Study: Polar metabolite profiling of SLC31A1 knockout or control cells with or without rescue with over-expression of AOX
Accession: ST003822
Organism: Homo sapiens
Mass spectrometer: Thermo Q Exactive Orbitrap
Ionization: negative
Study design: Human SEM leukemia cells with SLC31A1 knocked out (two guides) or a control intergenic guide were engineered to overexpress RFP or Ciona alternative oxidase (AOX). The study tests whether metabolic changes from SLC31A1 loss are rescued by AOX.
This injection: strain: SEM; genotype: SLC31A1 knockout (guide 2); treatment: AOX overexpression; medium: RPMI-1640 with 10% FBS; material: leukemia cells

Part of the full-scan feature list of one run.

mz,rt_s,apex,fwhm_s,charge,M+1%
335.016,387,4.2e5,19,-,-
87.997,388,1.3e6,12,-,-
306.967,388,1.2e6,12,-,-
154.996,388,1.0e6,15,-,-
214.995,388,5.3e5,12,-,-
130.087,388,4.6e5,6,-,-
134.007,390,5.9e5,13,-,-
234.985,390,2.8e5,5,-,-
395.186,391,8.4e5,12,-,-
396.909,391,3.7e5,15,-,-
153.946,391,2.8e5,22,-,-
234.970,393,2.9e5,6,-,-
307.015,394,4.0e5,16,-,-
88.107,394,3.6e5,13,-,-
156.001,396,4.2e5,7,-,-
156.996,397,4.0e5,6,-,-
394.897,398,9.4e5,5,-,-
122.025,399,6.5e5,69,-,-
277.997,399,2.7e5,13,-,-
225.997,399,2.0e5,6,-,-
625.952,399,1.9e5,10,-,-
245.015,400,1.4e6,26,-,-
153.992,400,9.3e5,15,-,-
152.985,400,8.6e5,18,-,-
167.988,400,4.0e5,13,-,-
201.021,400,3.0e5,7,-,-
310.977,400,2.2e5,12,-,-
98.994,400,1.8e5,12,-,-
277.009,402,3.1e5,12,-,-
246.023,403,5.0e5,23,-,-
379.978,403,2.0e5,33,-,-
812.924,403,1.3e6,56,1,37
759.975,403,8.3e5,18,-,-
154.048,403,2.8e5,16,-,-
399.960,403,1.9e5,6,-,-
283.264,405,2.8e5,65,-,-
378.970,405,2.5e5,15,-,-
118.030,405,2.0e5,6,-,-
316.040,405,2.0e5,15,-,-
396.176,405,1.9e5,11,-,-
584.977,406,3.8e5,21,-,-
394.751,406,8.9e5,7,-,-
395.167,406,6.9e5,15,-,-
257.971,406,5.6e5,7,-,-
257.869,406,2.6e5,6,-,-
372.957,406,1.7e5,7,-,-
165.997,408,8.6e5,21,-,-
760.969,408,8.2e5,13,-,-
286.920,408,4.1e5,49,-,-
247.063,409,5.2e5,10,-,-
395.066,409,3.2e5,10,-,-
363.997,409,1.2e6,25,-,-
203.037,409,9.0e5,10,-,-
394.761,409,7.8e5,8,-,-
363.039,409,6.3e5,9,-,-
217.021,409,5.3e5,27,-,-
247.027,409,3.9e5,4,-,-
201.026,409,3.6e5,21,-,-
159.011,409,3.3e5,9,-,-
248.974,409,2.3e5,7,-,-
126.905,409,2.3e5,12,-,-
273.062,409,1.9e5,5,-,-
625.952,409,1.8e5,7,-,-
291.036,409,1.5e5,17,-,-
313.056,409,1.0e5,18,-,-
556.982,410,2.0e5,4,-,-
399.963,410,1.4e5,6,-,-
319.048,411,1.5e6,16,1,9
146.046,411,1.3e6,21,-,-
121.030,411,9.6e5,72,-,-
163.061,411,6.8e5,21,-,-
588.991,411,5.0e5,7,-,-
136.041,411,3.7e5,49,-,-
291.053,411,3.3e5,7,-,-
130.040,411,2.0e5,4,-,-
204.979,411,1.5e5,7,-,-
315.072,411,1.5e5,4,-,-
594.979,412,6.1e5,7,-,-
129.039,412,9.7e5,21,-,-
173.029,412,3.0e5,21,-,-
137.105,412,2.5e5,28,-,-
288.917,412,1.6e5,39,-,-
362.042,412,1.4e5,6,-,-
294.994,413,1.3e5,27,-,-
587.996,414,1.1e6,9,-,-
335.063,414,1.1e6,23,-,-
390.037,414,1.0e6,15,-,-
275.021,414,7.1e5,12,-,-
555.022,414,4.0e5,17,-,-
123.009,414,3.2e5,48,-,-
409.044,414,3.1e5,4,-,-
377.073,414,2.7e5,24,-,-
274.025,414,2.6e5,5,-,-
72.993,414,2.5e5,51,-,-
124.004,414,2.4e5,19,-,-
166.015,414,2.4e5,60,-,-
289.038,414,2.1e5,8,-,-
289.056,414,2.0e5,23,-,-
115.076,414,1.9e5,54,-,-
593.959,414,1.6e5,18,-,-
